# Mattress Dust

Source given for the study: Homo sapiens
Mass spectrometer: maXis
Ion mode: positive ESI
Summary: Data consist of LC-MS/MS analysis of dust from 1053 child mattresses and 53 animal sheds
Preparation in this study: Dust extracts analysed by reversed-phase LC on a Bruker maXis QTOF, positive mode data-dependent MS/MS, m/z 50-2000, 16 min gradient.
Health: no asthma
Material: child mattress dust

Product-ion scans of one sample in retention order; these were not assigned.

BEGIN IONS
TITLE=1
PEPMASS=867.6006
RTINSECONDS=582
867.6021 100
865.5574 2
END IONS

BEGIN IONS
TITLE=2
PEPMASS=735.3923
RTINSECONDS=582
735.3929 100
615.4425 5
311.2934 3
177.1115 4
166.0909 3
133.0873 5
END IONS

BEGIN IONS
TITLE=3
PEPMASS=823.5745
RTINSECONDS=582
823.5740 100
821.5581 2
END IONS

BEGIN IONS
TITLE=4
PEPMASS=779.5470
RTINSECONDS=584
779.5485 100
777.5260 4
184.0727 7
END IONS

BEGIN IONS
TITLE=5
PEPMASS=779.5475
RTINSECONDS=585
779.5492 100
777.5148 1
453.3179 1
184.0723 3
END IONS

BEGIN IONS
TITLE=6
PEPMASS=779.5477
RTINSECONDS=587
779.5478 100
777.5306 2
184.0762 2
END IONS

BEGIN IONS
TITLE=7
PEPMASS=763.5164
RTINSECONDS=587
763.5151 100
283.2631 4
184.0737 12
END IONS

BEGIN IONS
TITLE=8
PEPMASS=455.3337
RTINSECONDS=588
455.3329 100
453.3146 6
END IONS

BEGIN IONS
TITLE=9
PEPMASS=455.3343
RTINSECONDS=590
455.3326 100
453.3159 6
END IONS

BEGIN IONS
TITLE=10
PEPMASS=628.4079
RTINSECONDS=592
628.4075 100
377.2139 3
311.2948 3
284.2656 18
283.2632 80
177.1128 3
166.0887 3
144.0788 3
133.0861 8
END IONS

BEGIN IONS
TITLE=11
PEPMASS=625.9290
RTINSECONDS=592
421.2401 2
377.2210 3
311.2950 3
285.2709 3
284.2657 18
283.2628 100
221.1390 3
177.1115 5
166.0868 4
144.0770 3
134.0939 2
133.0848 12
END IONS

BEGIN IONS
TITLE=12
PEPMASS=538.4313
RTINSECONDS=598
498.2849 4
497.2762 10
355.0704 3
285.2726 5
284.2650 20
283.2625 100
133.0863 5
END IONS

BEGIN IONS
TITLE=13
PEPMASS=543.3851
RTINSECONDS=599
543.3857 100
541.8544 3
541.3580 8
540.8563 24
540.3527 12
END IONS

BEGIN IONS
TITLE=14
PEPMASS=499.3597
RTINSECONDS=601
499.3588 100
497.3504 8
497.2774 18
441.2182 6
381.2742 5
END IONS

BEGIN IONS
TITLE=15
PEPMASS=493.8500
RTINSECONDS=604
377.2117 68
283.2622 53
177.1101 100
144.0754 65
133.0860 83
END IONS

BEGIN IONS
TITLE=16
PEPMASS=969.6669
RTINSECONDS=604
969.6669 100
967.6476 8
133.0870 4
END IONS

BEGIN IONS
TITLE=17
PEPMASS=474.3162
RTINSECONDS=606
474.3153 100
472.3652 20
471.3668 30
437.2418 6
377.2122 6
251.0489 5
177.1110 5
144.0754 6
133.0859 8
END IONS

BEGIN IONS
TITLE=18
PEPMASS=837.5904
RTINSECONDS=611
837.5907 100
835.5731 2
833.6368 1
184.0697 1
177.1111 1
133.0849 1
END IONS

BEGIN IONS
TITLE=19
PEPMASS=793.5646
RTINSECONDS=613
793.5648 100
791.5486 1
END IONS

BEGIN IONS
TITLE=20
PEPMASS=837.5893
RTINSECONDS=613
837.5895 100
835.5688 12
END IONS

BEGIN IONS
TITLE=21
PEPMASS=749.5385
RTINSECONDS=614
749.5386 100
747.5237 1
END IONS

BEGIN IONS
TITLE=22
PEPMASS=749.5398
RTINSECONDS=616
749.5397 100
747.5263 1
END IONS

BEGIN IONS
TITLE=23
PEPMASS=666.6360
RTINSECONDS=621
666.6344 28
664.5930 4
664.4929 19
663.4891 38
662.4843 5
312.2977 25
311.2937 100
309.2798 5
283.2640 4
END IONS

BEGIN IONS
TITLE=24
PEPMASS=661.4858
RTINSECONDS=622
661.4858 100
659.4655 2
END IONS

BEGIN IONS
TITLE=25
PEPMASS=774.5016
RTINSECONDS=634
774.5026 100
397.3260 7
377.2150 5
353.3024 5
184.0748 4
177.1108 10
166.0880 12
144.0769 5
133.0865 4
END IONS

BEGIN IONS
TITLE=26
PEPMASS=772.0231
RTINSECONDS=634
397.3257 76
353.3045 47
188.1014 37
184.0757 50
177.1115 80
166.0890 100
133.0852 98
END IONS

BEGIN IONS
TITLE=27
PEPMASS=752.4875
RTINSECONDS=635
752.4882 100
750.5167 3
421.2350 2
377.2130 3
353.3008 4
283.2603 4
232.1283 5
210.1156 3
188.1026 4
177.1123 5
166.0871 4
144.0773 4
133.0849 8
END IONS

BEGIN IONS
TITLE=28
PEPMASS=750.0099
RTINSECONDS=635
749.9990 30
747.5163 27
421.2343 76
283.2632 41
221.1379 33
210.1147 29
188.1025 77
177.1128 93
166.0891 72
144.0757 87
133.0855 100
END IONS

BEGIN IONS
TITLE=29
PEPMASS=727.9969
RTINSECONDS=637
499.3579 22
421.2379 33
377.2094 40
333.1849 28
311.2909 23
232.1286 34
221.1372 22
210.1170 26
188.1035 35
177.1111 78
166.0892 71
144.0768 59
133.0854 100
END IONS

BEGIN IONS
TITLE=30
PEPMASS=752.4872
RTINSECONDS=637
752.4881 100
750.5361 7
419.2209 5
333.1832 5
188.1017 6
177.1119 6
166.0907 6
144.0767 8
133.0879 9
END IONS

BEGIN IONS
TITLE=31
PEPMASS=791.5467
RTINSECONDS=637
791.5488 100
789.5321 13
313.3016 3
312.2969 4
311.2952 5
184.0711 4
END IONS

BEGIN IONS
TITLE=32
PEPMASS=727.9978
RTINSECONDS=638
377.2129 31
333.1829 18
312.2992 23
311.2911 29
232.1274 23
221.1399 20
188.1010 30
177.1121 66
166.0889 78
144.0758 44
133.0862 100
END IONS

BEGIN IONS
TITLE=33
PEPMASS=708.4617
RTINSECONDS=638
708.4630 100
705.4995 3
421.2414 2
377.2101 2
312.2982 2
311.2946 8
283.2609 5
221.1401 3
184.0729 2
177.1098 3
166.0878 4
144.0745 4
133.0848 2
END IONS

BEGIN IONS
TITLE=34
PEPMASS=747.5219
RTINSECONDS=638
747.5210 100
312.2972 3
END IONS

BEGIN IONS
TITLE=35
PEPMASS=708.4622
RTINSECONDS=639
708.4615 100
706.5068 3
705.5086 3
421.2390 2
377.2137 3
333.1893 2
311.2942 7
254.1402 2
199.0913 2
188.1015 2
177.1117 7
166.0876 4
144.0762 3
133.0865 4
117.0915 2
END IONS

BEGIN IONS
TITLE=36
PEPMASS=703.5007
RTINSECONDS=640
703.4957 100
701.4274 2
377.2103 2
333.1836 2
312.2924 3
311.2939 2
221.1369 2
188.1063 3
184.0734 2
177.1125 4
166.0870 3
144.0764 4
133.0853 6
END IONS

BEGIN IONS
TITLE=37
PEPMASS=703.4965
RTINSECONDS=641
703.4953 100
701.4756 1
419.2234 1
313.2971 1
312.2962 1
311.2927 2
184.0732 1
177.1117 1
166.0864 1
133.0859 1
END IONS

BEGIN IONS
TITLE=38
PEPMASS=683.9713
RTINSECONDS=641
681.4387 17
657.3703 19
485.3469 19
421.2364 30
377.2135 41
312.2945 19
311.2935 100
289.1631 17
232.1310 23
221.1381 44
210.1146 23
188.1022 30
177.1128 73
166.0892 71
144.0753 86
133.0853 56
END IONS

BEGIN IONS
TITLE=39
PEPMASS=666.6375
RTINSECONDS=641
666.6381 29
664.9370 49
664.4349 58
664.3333 3
339.3252 2
312.2975 23
311.2949 100
309.2785 4
283.2621 5
END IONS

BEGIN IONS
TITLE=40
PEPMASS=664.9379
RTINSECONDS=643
664.9371 100
662.4800 5
661.4777 9
421.2402 2
333.1912 2
312.2986 15
311.2932 82
309.2790 6
283.2610 2
221.1389 2
177.1126 4
166.0911 2
144.0758 7
133.0858 3
END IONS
